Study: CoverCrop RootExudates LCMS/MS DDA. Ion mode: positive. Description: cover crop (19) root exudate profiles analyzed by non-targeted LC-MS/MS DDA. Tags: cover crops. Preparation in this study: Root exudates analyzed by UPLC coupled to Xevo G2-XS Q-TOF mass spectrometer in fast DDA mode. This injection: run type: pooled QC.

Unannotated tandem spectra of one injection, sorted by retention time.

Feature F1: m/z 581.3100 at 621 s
133.088 = 5889;
254.980 = 4375;
290.210 = 3392;
291.241 = 3392;
309.104 = 2678;
387.148 = 3570;
521.984 = 9999;
551.321 = 4017;
559.815 = 3570;
581.306 = 9667

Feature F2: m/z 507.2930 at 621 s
507.322 = 9999

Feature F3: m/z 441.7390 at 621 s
101.067 = 3085;
120.094 = 5244;
268.190 = 3239;
370.098 = 2545;
385.179 = 9999;
397.061 = 2853;
401.206 = 6708;
424.287 = 2776;
425.276 = 2545;
435.236 = 3085

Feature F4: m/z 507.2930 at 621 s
507.323 = 9999

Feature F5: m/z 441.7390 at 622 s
142.067 = 4494;
149.093 = 5170;
179.147 = 6406;
187.152 = 6967;
189.091 = 5058;
236.140 = 9999;
245.195 = 3484;
324.318 = 4270;
388.690 = 3820;
439.975 = 3371

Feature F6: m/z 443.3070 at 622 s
112.118 = 2668;
189.064 = 5509;
305.095 = 2754;
328.098 = 2581;
342.279 = 3099;
385.182 = 6541;
385.287 = 9999;
385.300 = 6084;
386.296 = 3615;
425.302 = 3788

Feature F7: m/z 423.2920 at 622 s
133.086 = 1439;
189.169 = 1186;
195.126 = 1143;
250.177 = 9999;
250.197 = 2272;
251.184 = 889;
324.153 = 911;
376.320 = 8066;
377.329 = 2329;
383.262 = 889

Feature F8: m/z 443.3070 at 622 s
250.265 = 2451;
287.112 = 1210;
352.206 = 1210;
385.202 = 1340;
385.294 = 9999;
386.299 = 3072;
436.534 = 1210

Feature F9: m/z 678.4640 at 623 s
89.063 = 1990;
133.085 = 8378;
177.107 = 2539;
177.117 = 3027;
221.139 = 2303;
247.207 = 1826;
273.222 = 1886;
291.235 = 9999;
335.264 = 2181;
661.454 = 6547

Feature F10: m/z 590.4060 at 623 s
89.063 = 8139;
119.051 = 2556;
133.085 = 9999;
133.094 = 2496;
177.113 = 4111;
247.214 = 4846;
291.231 = 9750;
292.241 = 4196;
573.409 = 8661;
590.397 = 6166

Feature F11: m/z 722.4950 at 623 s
87.043 = 1932;
89.059 = 5302;
133.085 = 9999;
175.096 = 1809;
177.113 = 6284;
291.227 = 3808;
291.239 = 3972;
705.458 = 1869;
705.484 = 5483;
706.495 = 6230

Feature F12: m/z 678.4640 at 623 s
89.059 = 2514;
133.087 = 9999;
177.112 = 1990;
221.140 = 1371;
291.228 = 2378;
291.240 = 1343;
335.256 = 1791;
661.465 = 4069;
662.463 = 2575;
678.462 = 2257

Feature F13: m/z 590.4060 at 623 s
89.056 = 2680;
89.061 = 4289;
121.065 = 1877;
133.087 = 8188;
177.119 = 2088;
200.128 = 1549;
209.117 = 2135;
211.137 = 1620;
291.239 = 9999;
573.396 = 1924

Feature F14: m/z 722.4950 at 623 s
89.060 = 2488;
133.085 = 9999;
133.094 = 5195;
175.101 = 2488;
177.112 = 5048;
291.234 = 5468;
579.345 = 2197;
705.480 = 8608;
705.510 = 3383;
722.494 = 4646

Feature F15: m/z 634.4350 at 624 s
133.085 = 9999;
133.093 = 6186;
149.093 = 2345;
177.114 = 3740;
209.121 = 1993;
247.215 = 3230;
291.231 = 5854;
335.255 = 2195;
617.415 = 5439;
634.439 = 2585

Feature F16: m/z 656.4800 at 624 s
57.037 = 1521;
99.082 = 1560;
115.074 = 3315;
157.122 = 9999;
157.133 = 2067;
175.136 = 2339;
215.162 = 1755;
261.194 = 1716;
611.343 = 1599;
613.709 = 2652

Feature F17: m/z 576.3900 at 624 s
112.115 = 2460;
248.087 = 3731;
265.117 = 5158;
269.238 = 2618;
294.184 = 3652;
337.232 = 2618;
351.203 = 4363;
377.982 = 8094;
447.225 = 2381;
514.257 = 9999

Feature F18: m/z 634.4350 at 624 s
89.061 = 4357;
133.086 = 9999;
149.100 = 3896;
165.097 = 2434;
177.114 = 2246;
193.124 = 1763;
209.117 = 2171;
291.233 = 7826;
492.287 = 2124;
617.430 = 3388

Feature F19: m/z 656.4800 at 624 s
99.080 = 1869;
116.077 = 2450;
117.093 = 2060;
157.120 = 9303;
157.128 = 9999;
161.099 = 1725;
221.140 = 3307;
371.156 = 1821;
584.376 = 1677;
639.516 = 2683

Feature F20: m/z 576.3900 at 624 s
81.964 = 9999;
231.130 = 2967;
255.982 = 3187;
267.184 = 2746;
298.254 = 4943;
344.238 = 5163;
390.788 = 2746;
486.774 = 4614;
494.183 = 2967;
530.306 = 3406

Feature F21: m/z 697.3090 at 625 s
371.168 = 7254;
379.875 = 4901;
403.091 = 6471;
413.108 = 9999;
438.716 = 5684;
457.153 = 6471;
550.891 = 9999;
614.965 = 5292;
680.464 = 4707;
684.025 = 4707

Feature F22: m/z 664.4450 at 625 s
307.195 = 9999;
318.048 = 2376;
351.104 = 2049;
380.224 = 2948;
388.220 = 1966;
445.461 = 2049;
453.136 = 3604;
521.776 = 2212;
623.410 = 2049;
654.780 = 2948

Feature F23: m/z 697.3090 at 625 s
283.182 = 5602;
319.926 = 5602;
416.280 = 7401;
487.368 = 4799;
529.335 = 5200;
534.058 = 5000;
550.387 = 6401;
554.230 = 9798;
661.455 = 7601;
680.556 = 9999

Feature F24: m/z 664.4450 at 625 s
276.890 = 1233;
277.117 = 1188;
395.071 = 2686;
409.312 = 1188;
499.282 = 1541;
548.162 = 1409;
580.353 = 1716;
620.868 = 1453;
624.261 = 2421;
664.445 = 9999

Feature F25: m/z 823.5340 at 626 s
303.130 = 274;
323.165 = 356;
353.178 = 396;
385.163 = 254;
522.172 = 315;
665.357 = 346;
731.015 = 315;
755.230 = 285;
766.412 = 285;
823.540 = 9999

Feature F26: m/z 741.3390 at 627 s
403.245 = 211;
499.268 = 345;
571.140 = 211;
621.402 = 354;
659.981 = 320;
695.384 = 261;
701.375 = 337;
709.333 = 354;
709.651 = 211;
741.347 = 9999

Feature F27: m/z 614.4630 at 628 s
89.065 = 2340;
133.086 = 8635;
134.090 = 3405;
177.111 = 5373;
315.300 = 2128;
335.109 = 2286;
585.803 = 2340;
597.455 = 9999;
598.469 = 2446;
599.012 = 2606

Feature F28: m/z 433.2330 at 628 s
169.095 = 3151;
171.119 = 4096;
239.108 = 3151;
257.132 = 4032;
263.178 = 9999;
263.196 = 4476;
271.136 = 6947;
281.191 = 6490;
309.185 = 7081;
341.216 = 4600

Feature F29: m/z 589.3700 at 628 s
89.060 = 7819;
126.106 = 5489;
133.082 = 3704;
207.106 = 4390;
209.163 = 5078;
291.234 = 9999;
430.241 = 6174;
447.284 = 4803;
493.102 = 4115;
531.261 = 7409

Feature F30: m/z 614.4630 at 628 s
89.060 = 4646;
89.068 = 2676;
113.133 = 2179;
133.088 = 9999;
169.200 = 1974;
177.113 = 4975;
316.292 = 2385;
415.257 = 5512;
421.367 = 2097;
597.469 = 2138

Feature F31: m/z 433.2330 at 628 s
136.126 = 2969;
137.100 = 3769;
143.091 = 3241;
207.128 = 4399;
263.178 = 5483;
271.140 = 3541;
281.188 = 3485;
295.168 = 4854;
309.189 = 4625;
341.222 = 9999

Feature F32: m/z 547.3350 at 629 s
211.108 = 5961;
281.232 = 9999;
296.204 = 6347;
387.243 = 5192;
402.267 = 7883;
421.102 = 5385;
440.393 = 7883;
447.288 = 5768;
463.215 = 8076;
466.123 = 5385

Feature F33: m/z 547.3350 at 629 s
91.072 = 4594;
171.978 = 5945;
221.130 = 4864;
249.063 = 6756;
259.154 = 4729;
343.237 = 9999;
453.316 = 4324;
487.451 = 5405;
507.253 = 7567;
529.237 = 7026

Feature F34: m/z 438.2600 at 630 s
73.067 = 4966;
89.062 = 2483;
133.089 = 9999;
175.116 = 2353;
182.082 = 1895;
284.189 = 1960;
295.169 = 1960;
357.155 = 2496;
375.273 = 2090;
399.188 = 2549

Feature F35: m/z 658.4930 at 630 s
85.105 = 1330;
89.061 = 3056;
117.092 = 1498;
133.088 = 9999;
175.102 = 2641;
177.114 = 6811;
257.249 = 1791;
315.291 = 1997;
459.280 = 1937;
641.486 = 3806

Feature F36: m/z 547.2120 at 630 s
147.082 = 3906;
240.986 = 9999;
283.161 = 4217;
296.133 = 4531;
303.256 = 5937;
379.159 = 9061;
467.231 = 6406;
496.268 = 4375;
503.120 = 4217;
538.384 = 9530

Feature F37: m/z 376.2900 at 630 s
81.068 = 3099;
83.088 = 3099;
133.095 = 3239;
147.128 = 6618;
167.122 = 3099;
177.012 = 4508;
189.161 = 4649;
223.145 = 3381;
263.160 = 4085;
376.286 = 9999

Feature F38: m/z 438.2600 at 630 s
89.058 = 6506;
89.064 = 3262;
133.073 = 3262;
133.089 = 9999;
178.114 = 3044;
221.087 = 2828;
222.124 = 2971;
301.216 = 2860;
374.282 = 4567;
397.258 = 3624

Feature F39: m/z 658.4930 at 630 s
89.064 = 2971;
133.083 = 9999;
177.110 = 3156;
221.135 = 3361;
266.188 = 1828;
315.290 = 2920;
553.429 = 1770;
641.495 = 4514;
642.495 = 2065;
658.489 = 2301

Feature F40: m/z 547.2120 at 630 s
379.162 = 9999;
384.412 = 4653;
423.240 = 5689;
441.220 = 7585;
465.242 = 5346;
466.087 = 5689;
467.273 = 6721;
480.536 = 5000;
499.353 = 6899;
519.381 = 6721

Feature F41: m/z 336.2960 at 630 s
81.072 = 9286;
91.055 = 5073;
95.087 = 9999;
97.069 = 2956;
97.102 = 4204;
105.071 = 5161;
107.085 = 5278;
109.105 = 3813;
121.099 = 2949;
133.101 = 3288

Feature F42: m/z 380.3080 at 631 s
71.088 = 2959;
85.101 = 1961;
89.059 = 9999;
89.066 = 3813;
90.063 = 1117;
133.078 = 1599;
136.044 = 1418;
151.094 = 875;
195.121 = 1871;
293.172 = 1147

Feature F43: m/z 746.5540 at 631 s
133.087 = 5424;
133.093 = 2651;
177.117 = 3986;
271.268 = 2397;
498.897 = 1501;
606.641 = 1387;
618.443 = 1560;
711.402 = 1415;
729.538 = 3669;
746.565 = 9999

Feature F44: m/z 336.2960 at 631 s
79.058 = 8061;
81.073 = 6889;
95.086 = 9999;
105.068 = 3357;
109.103 = 5942;
121.101 = 4924;
133.102 = 6352;
135.119 = 4199;
147.119 = 3064;
149.133 = 2900

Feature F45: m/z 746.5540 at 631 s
89.060 = 2660;
99.118 = 2871;
177.117 = 3229;
315.269 = 2921;
315.295 = 2721;
385.185 = 2368;
663.847 = 2620;
685.523 = 2368;
729.531 = 9999;
730.542 = 4483

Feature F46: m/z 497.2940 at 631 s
101.116 = 5081;
204.188 = 4443;
215.110 = 5716;
282.857 = 4287;
285.033 = 6191;
456.260 = 9999;
456.351 = 4287;
457.287 = 8886;
465.164 = 9999;
480.252 = 4762

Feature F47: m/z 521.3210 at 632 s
113.066 = 1553;
183.194 = 1420;
219.061 = 1321;
281.201 = 1553;
397.115 = 1915;
399.133 = 5104;
399.149 = 1981;
439.165 = 2042;
440.156 = 9999;
506.773 = 1520

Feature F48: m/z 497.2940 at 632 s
172.088 = 4668;
229.053 = 4495;
258.831 = 7428;
271.217 = 8472;
275.137 = 4841;
329.144 = 7083;
409.285 = 4841;
415.976 = 9999;
456.225 = 6223;
456.250 = 8817

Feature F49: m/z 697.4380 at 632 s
121.028 = 5000;
174.025 = 4602;
306.255 = 4803;
387.237 = 8404;
398.163 = 5201;
420.308 = 4803;
440.764 = 5804;
589.682 = 9999;
650.505 = 4602;
688.379 = 4803

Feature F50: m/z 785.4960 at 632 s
129.098 = 119;
144.081 = 208;
312.089 = 111;
575.324 = 126;
617.316 = 111;
694.944 = 93;
706.008 = 104;
707.042 = 234;
767.411 = 182;
785.504 = 9999

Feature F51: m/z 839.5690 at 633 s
385.198 = 255;
470.167 = 87;
540.174 = 87;
646.387 = 91;
697.457 = 97;
714.464 = 104;
726.020 = 128;
735.415 = 91;
837.461 = 94;
839.573 = 9999

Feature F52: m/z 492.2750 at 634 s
145.127 = 5502;
244.178 = 6833;
262.128 = 5998;
297.978 = 5502;
334.942 = 5668;
335.224 = 5335;
354.066 = 6337;
362.169 = 9999;
365.194 = 9666;
490.721 = 7336

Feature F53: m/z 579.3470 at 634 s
281.131 = 9999;
293.212 = 9733;
309.932 = 7632;
370.987 = 7632;
385.175 = 6841;
408.213 = 7107;
462.251 = 9208;
500.169 = 9208;
539.134 = 8417;
557.297 = 7107

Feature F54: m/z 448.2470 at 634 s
86.110 = 5218;
127.070 = 5218;
128.948 = 4883;
194.113 = 9999;
251.162 = 6904;
253.142 = 7241;
365.223 = 5218;
383.866 = 4377;
391.295 = 5555;
407.200 = 8923

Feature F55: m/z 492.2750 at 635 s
102.068 = 8693;
133.090 = 9999;
184.169 = 5867;
203.070 = 5652;
292.119 = 5652;
339.319 = 6086;
385.190 = 5867;
424.277 = 6520;
431.246 = 5867;
445.282 = 8908

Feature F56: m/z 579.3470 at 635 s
80.057 = 8274;
83.089 = 3828;
249.187 = 3828;
256.269 = 4074;
321.094 = 7161;
338.271 = 3828;
415.434 = 4445;
481.848 = 4324;
489.310 = 9999;
534.347 = 4567

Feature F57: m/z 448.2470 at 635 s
110.991 = 5954;
200.198 = 6432;
222.141 = 5954;
268.086 = 5240;
269.132 = 7383;
367.292 = 9999;
379.204 = 9999;
417.320 = 6669;
430.454 = 5714;
431.202 = 5477

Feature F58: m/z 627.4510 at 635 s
57.072 = 724;
89.055 = 1844;
89.061 = 4021;
89.068 = 1039;
99.118 = 821;
127.147 = 919;
133.086 = 9999;
169.194 = 960;
177.109 = 996;
213.226 = 780

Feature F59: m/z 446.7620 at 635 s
89.064 = 9999;
102.070 = 5010;
114.097 = 6377;
293.220 = 5162;
315.020 = 5616;
323.803 = 5010;
335.110 = 5010;
389.863 = 7590;
428.332 = 6983;
438.300 = 4859

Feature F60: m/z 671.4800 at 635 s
85.105 = 1198;
87.044 = 1394;
89.059 = 5107;
103.050 = 1525;
133.086 = 9999;
133.098 = 1896;
177.122 = 2097;
221.140 = 1546;
333.209 = 1220;
671.471 = 2680

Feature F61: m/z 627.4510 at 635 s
89.060 = 3560;
117.098 = 741;
133.087 = 9999;
177.111 = 2465;
213.230 = 1213;
221.143 = 620;
301.287 = 1320;
405.320 = 647;
583.443 = 970;
584.338 = 863

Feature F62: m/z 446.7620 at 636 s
121.033 = 7124;
157.019 = 3836;
187.005 = 3699;
201.037 = 3836;
249.112 = 4520;
256.133 = 6851;
265.042 = 3836;
342.158 = 4658;
367.193 = 9999;
406.131 = 5753

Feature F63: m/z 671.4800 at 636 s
89.061 = 1278;
117.090 = 1770;
133.086 = 9999;
133.096 = 1859;
134.093 = 1431;
169.204 = 1474;
177.112 = 5561;
177.122 = 3686;
224.067 = 1396;
640.932 = 1317

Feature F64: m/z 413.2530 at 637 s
152.115 = 8809;
166.086 = 5951;
173.075 = 9999;
191.149 = 6906;
231.074 = 7858;
282.046 = 7382;
295.117 = 7620;
348.866 = 5951;
353.161 = 6668;
413.254 = 7764

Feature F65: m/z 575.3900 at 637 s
455.332 = 9999

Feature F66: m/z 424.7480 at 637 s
143.129 = 604;
210.091 = 594;
266.231 = 421;
324.300 = 773;
383.230 = 464;
385.179 = 9999;
385.205 = 1490

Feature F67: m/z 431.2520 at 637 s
89.059 = 973;
121.107 = 2024;
135.126 = 1401;
173.140 = 2647;
207.052 = 1479;
207.067 = 1363;
306.194 = 1012;
311.267 = 934;
391.223 = 2335;
431.247 = 9999

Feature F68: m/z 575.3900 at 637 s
455.330 = 9999

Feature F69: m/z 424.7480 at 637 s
173.139 = 485;
233.122 = 582;
337.209 = 712;
352.721 = 539;
384.227 = 483;
385.179 = 9999

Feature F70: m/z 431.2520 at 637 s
123.082 = 4226;
151.116 = 4226;
166.069 = 3803;
208.018 = 4789;
225.051 = 5070;
228.898 = 5635;
276.923 = 3803;
312.298 = 4509;
333.186 = 6481;
391.199 = 9999

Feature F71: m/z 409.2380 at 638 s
140.028 = 7079;
156.142 = 7499;
164.149 = 9999;
185.130 = 5829;
199.155 = 9579;
226.128 = 7914;
278.172 = 6872;
324.233 = 8122;
336.155 = 6872;
368.224 = 8957

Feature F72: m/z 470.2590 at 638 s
127.099 = 6731;
133.085 = 5508;
207.065 = 5916;
228.227 = 5916;
292.106 = 6121;
319.194 = 5714;
385.188 = 8159;
429.265 = 9588;
429.302 = 9999;
454.405 = 9386

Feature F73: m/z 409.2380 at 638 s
109.097 = 9000;
112.993 = 7119;
170.992 = 7537;
241.116 = 6908;
271.170 = 8582;
275.144 = 8582;
363.284 = 7537;
368.245 = 6908;
369.234 = 9999;
369.258 = 7145

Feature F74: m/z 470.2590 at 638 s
85.106 = 9118;
218.118 = 7351;
256.265 = 7938;
268.086 = 7058;
278.157 = 7058;
304.269 = 9999;
307.119 = 7058;
337.067 = 7058;
425.229 = 7351;
429.337 = 7645

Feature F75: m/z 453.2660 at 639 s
121.107 = 7237;
172.794 = 2833;
239.151 = 2518;
371.001 = 3356;
372.183 = 8602;
372.246 = 2727;
373.171 = 9127;
385.176 = 9999;
385.191 = 5831;
407.214 = 2622

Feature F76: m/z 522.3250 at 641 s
256.181 = 3316;
399.132 = 7438;
400.127 = 5499;
440.163 = 5334;
442.156 = 6551;
481.237 = 3641;
481.256 = 4071;
481.298 = 6146;
489.319 = 4046;
522.324 = 9999

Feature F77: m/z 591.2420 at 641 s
206.149 = 4310;
209.049 = 5169;
221.106 = 4653;
229.045 = 4826;
295.161 = 4136;
313.263 = 4136;
344.223 = 4483;
426.841 = 6376;
534.315 = 9999;
547.091 = 6033

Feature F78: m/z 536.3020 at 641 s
149.032 = 6470;
261.146 = 8431;
286.134 = 5881;
319.240 = 6864;
323.211 = 7453;
413.173 = 6080;
413.821 = 7648;
437.274 = 6470;
467.830 = 8236;
506.972 = 9999

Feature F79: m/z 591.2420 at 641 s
130.042 = 4283;
138.135 = 4641;
174.028 = 4105;
228.139 = 6072;
301.177 = 5713;
319.256 = 5355;
327.059 = 7674;
385.186 = 9999;
430.465 = 5533;
574.501 = 4283

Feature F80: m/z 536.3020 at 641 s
295.228 = 5163;
413.804 = 6775;
415.208 = 9999;
482.302 = 5322;
492.200 = 4840;
495.292 = 8224;
497.321 = 5000;
514.666 = 4840;
518.513 = 7097;
519.533 = 5322

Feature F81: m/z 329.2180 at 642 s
156.953 = 4488;
162.126 = 5101;
185.018 = 6732;
206.805 = 4488;
206.895 = 5511;
212.090 = 4488;
223.155 = 5306;
229.069 = 9999;
259.177 = 7142;
289.147 = 5916

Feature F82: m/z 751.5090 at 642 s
272.126 = 424;
448.246 = 388;
487.181 = 277;
562.628 = 258;
562.864 = 222;
574.382 = 434;
621.037 = 240;
705.518 = 212;
709.411 = 222;
751.514 = 9999

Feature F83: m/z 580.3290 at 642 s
169.051 = 1776;
246.106 = 2172;
261.101 = 1776;
306.291 = 9999;
325.188 = 2303;
341.023 = 1776;
373.226 = 2698;
435.269 = 5131;
467.756 = 2303;
481.305 = 1974

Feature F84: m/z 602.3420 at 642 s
174.080 = 1617;
282.195 = 1144;
311.260 = 1775;
385.190 = 1499;
493.208 = 1026;
519.982 = 1065;
541.334 = 1814;
588.049 = 1065;
593.776 = 1341;
602.339 = 9999

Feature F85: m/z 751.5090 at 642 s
131.106 = 4755;
222.150 = 4427;
439.231 = 4099;
501.091 = 4919;
534.747 = 4591;
576.053 = 4263;
609.281 = 4099;
610.343 = 7702;
711.007 = 4427;
733.274 = 9999

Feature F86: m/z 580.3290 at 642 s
85.102 = 3685;
157.052 = 3950;
220.093 = 9210;
223.090 = 3950;
302.076 = 7107;
305.102 = 4739;
385.198 = 4475;
398.251 = 7501;
435.286 = 9999;
528.108 = 6053

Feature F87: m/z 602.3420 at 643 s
101.066 = 8654;
290.221 = 9999;
386.184 = 4327;
449.256 = 4181;
494.154 = 5822;
511.215 = 4926;
517.252 = 4181;
543.283 = 4327;
555.447 = 5822;
561.275 = 4477

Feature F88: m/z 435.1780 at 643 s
164.105 = 5102;
196.086 = 6122;
203.187 = 6326;
353.170 = 6938;
354.370 = 5102;
359.207 = 6734;
394.124 = 6122;
395.176 = 7550;
395.250 = 9999;
427.159 = 6530

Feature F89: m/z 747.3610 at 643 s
110.072 = 419;
354.290 = 215;
385.177 = 3193;
386.183 = 407;
407.054 = 186;
453.141 = 250;
539.169 = 221;
560.228 = 169;
660.393 = 169;
747.366 = 9999

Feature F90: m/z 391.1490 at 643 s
117.073 = 9999;
132.980 = 3204;
187.153 = 5384;
193.122 = 6665;
226.150 = 5769;
289.128 = 3204;
289.200 = 6280;
323.295 = 5127;
351.103 = 3332;
374.176 = 4869

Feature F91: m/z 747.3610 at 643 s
149.024 = 485;
233.147 = 690;
247.096 = 441;
385.179 = 9999;
386.177 = 1622;
404.126 = 485;
627.037 = 837;
722.474 = 485;
738.740 = 500;
743.758 = 602

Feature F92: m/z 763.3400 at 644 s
190.108 = 559;
385.169 = 615;
385.184 = 793;
401.151 = 3952;
402.161 = 1089;
596.309 = 391;
609.278 = 391;
641.944 = 489;
723.224 = 377;
763.344 = 9999

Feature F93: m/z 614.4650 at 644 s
89.062 = 4319;
117.095 = 9999;
133.085 = 7974;
133.092 = 7436;
177.114 = 5116;
179.129 = 4775;
415.262 = 4660;
500.721 = 5116;
575.039 = 6365;
598.467 = 6707

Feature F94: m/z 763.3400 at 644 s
145.104 = 280;
308.088 = 331;
401.152 = 3798;
402.141 = 314;
402.165 = 772;
441.927 = 365;
540.764 = 280;
672.283 = 288;
718.379 = 399;
763.342 = 9999

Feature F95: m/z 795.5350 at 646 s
109.066 = 237;
205.146 = 300;
210.127 = 883;
388.208 = 228;
653.418 = 410;
750.373 = 300;
776.454 = 546;
778.446 = 255;
789.425 = 255;
795.544 = 9999

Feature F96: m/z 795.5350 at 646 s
105.069 = 6494;
308.175 = 5757;
395.076 = 4348;
430.220 = 9999;
523.175 = 5325;
628.008 = 3693;
677.391 = 5757;
692.664 = 5107;
713.873 = 5107;
778.310 = 4781

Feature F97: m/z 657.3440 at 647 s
111.041 = 4106;
117.102 = 9999;
133.094 = 4225;
183.211 = 3391;
233.156 = 3750;
417.225 = 3125;
478.315 = 3391;
575.492 = 3570;
629.009 = 3125;
641.489 = 3302

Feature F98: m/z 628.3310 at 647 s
133.086 = 9999;
384.233 = 6123;
385.179 = 9125;
385.199 = 3470;
405.308 = 3470;
467.325 = 4183;
471.143 = 3673;
581.814 = 3265;
606.237 = 3470;
610.441 = 6222

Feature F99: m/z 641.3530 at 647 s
105.068 = 9999;
105.077 = 6908;
106.074 = 2997;
149.060 = 2474;
177.116 = 2623;
217.120 = 4347;
256.206 = 2623;
596.345 = 3073;
613.663 = 4947;
641.349 = 9009

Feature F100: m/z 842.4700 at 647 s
720.367 = 129;
759.404 = 126;
760.316 = 1054;
760.342 = 979;
761.316 = 2759;
761.345 = 1594;
762.303 = 269;
778.335 = 165;
779.332 = 311;
842.467 = 9999

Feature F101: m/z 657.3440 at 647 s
133.089 = 9999;
221.136 = 3755;
315.297 = 4778;
448.243 = 3840;
459.274 = 3755;
468.302 = 4608;
493.521 = 9128;
526.152 = 3328;
613.697 = 9298;
626.384 = 3328

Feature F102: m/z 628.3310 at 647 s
283.184 = 4158;
305.294 = 2831;
345.183 = 3009;
371.106 = 3452;
385.184 = 4072;
433.391 = 3716;
492.860 = 9999;
517.251 = 2920;
551.331 = 3630;
565.939 = 2920

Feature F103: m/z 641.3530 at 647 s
105.068 = 5827;
105.076 = 9999;
109.108 = 2383;
122.065 = 3573;
166.085 = 2127;
285.146 = 5788;
421.244 = 6129;
464.820 = 3829;
554.356 = 6635;
569.344 = 2553

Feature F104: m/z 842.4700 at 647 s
177.110 = 122;
481.368 = 75;
759.317 = 123;
760.322 = 622;
761.322 = 1640;
762.318 = 85;
778.318 = 82;
842.473 = 9999

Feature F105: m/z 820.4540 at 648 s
105.070 = 58;
763.332 = 53;
820.454 = 9999

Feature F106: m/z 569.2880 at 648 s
113.136 = 4958;
133.089 = 9999;
135.114 = 4666;
141.158 = 5541;
271.260 = 5979;
371.238 = 7437;
419.725 = 6999;
439.897 = 5249;
443.160 = 6853;
515.251 = 4958

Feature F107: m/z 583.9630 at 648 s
155.070 = 4785;
214.118 = 6912;
375.203 = 7977;
385.182 = 8512;
419.224 = 6275;
428.203 = 6061;
459.117 = 5211;
544.225 = 5000;
548.409 = 9464;
582.328 = 9999

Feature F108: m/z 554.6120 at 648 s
144.918 = 2880;
312.291 = 1955;
385.177 = 9999;
386.180 = 2065;
393.248 = 2716;
482.315 = 3587;
493.260 = 2119;
515.275 = 2282;
540.637 = 2716;
551.307 = 3368

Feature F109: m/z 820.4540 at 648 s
133.084 = 77;
820.456 = 9999

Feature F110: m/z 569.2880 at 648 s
175.132 = 4505;
271.146 = 5085;
355.126 = 6472;
357.238 = 3466;
371.246 = 4852;
385.202 = 9999;
443.142 = 6701;
472.749 = 4159;
481.251 = 3929;
534.287 = 4739

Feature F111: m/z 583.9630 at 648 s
175.101 = 6078;
177.116 = 7024;
306.107 = 8782;
345.151 = 4729;
376.200 = 9053;
435.229 = 6753;
444.133 = 4458;
503.180 = 5000;
515.290 = 6349;
522.094 = 9999

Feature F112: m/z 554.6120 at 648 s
211.111 = 6091;
222.188 = 3681;
338.213 = 7869;
345.847 = 6598;
346.189 = 5584;
385.171 = 9999;
385.184 = 4316;
419.217 = 5459;
470.277 = 5330;
490.233 = 4188

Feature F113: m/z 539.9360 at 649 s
105.070 = 3140;
111.038 = 4379;
133.088 = 4630;
321.125 = 3223;
369.187 = 6200;
397.715 = 2727;
428.205 = 3554;
430.719 = 3471;
485.265 = 3471;
515.282 = 9999

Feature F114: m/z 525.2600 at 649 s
298.140 = 4700;
357.097 = 9999;
357.111 = 5773;
385.177 = 4085;
403.131 = 3132;
404.215 = 4973;
443.148 = 4157;
443.179 = 3542;
489.314 = 2706;
515.776 = 2724

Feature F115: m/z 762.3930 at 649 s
105.069 = 169;
221.151 = 122;
265.165 = 108;
385.181 = 130;
401.155 = 282;
642.678 = 110;
732.429 = 135;
732.907 = 141;
740.388 = 305;
762.404 = 9999

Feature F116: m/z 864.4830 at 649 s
117.091 = 71;
478.285 = 71;
685.873 = 113;
686.362 = 96;
689.370 = 75;
721.864 = 115;
747.399 = 73;
777.429 = 82;
824.322 = 73;
864.482 = 9999

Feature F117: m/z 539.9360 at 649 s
58.045 = 4416;
89.061 = 4455;
113.065 = 5712;
133.089 = 8050;
257.139 = 4416;
317.210 = 4804;
340.229 = 9999;
382.221 = 6624;
493.260 = 5845;
504.928 = 4933

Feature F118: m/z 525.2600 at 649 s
133.084 = 7185;
267.136 = 5299;
357.106 = 7637;
385.183 = 8175;
428.203 = 6466;
441.232 = 4313;
443.148 = 9999;
444.152 = 5299;
444.175 = 5119;
467.261 = 7004
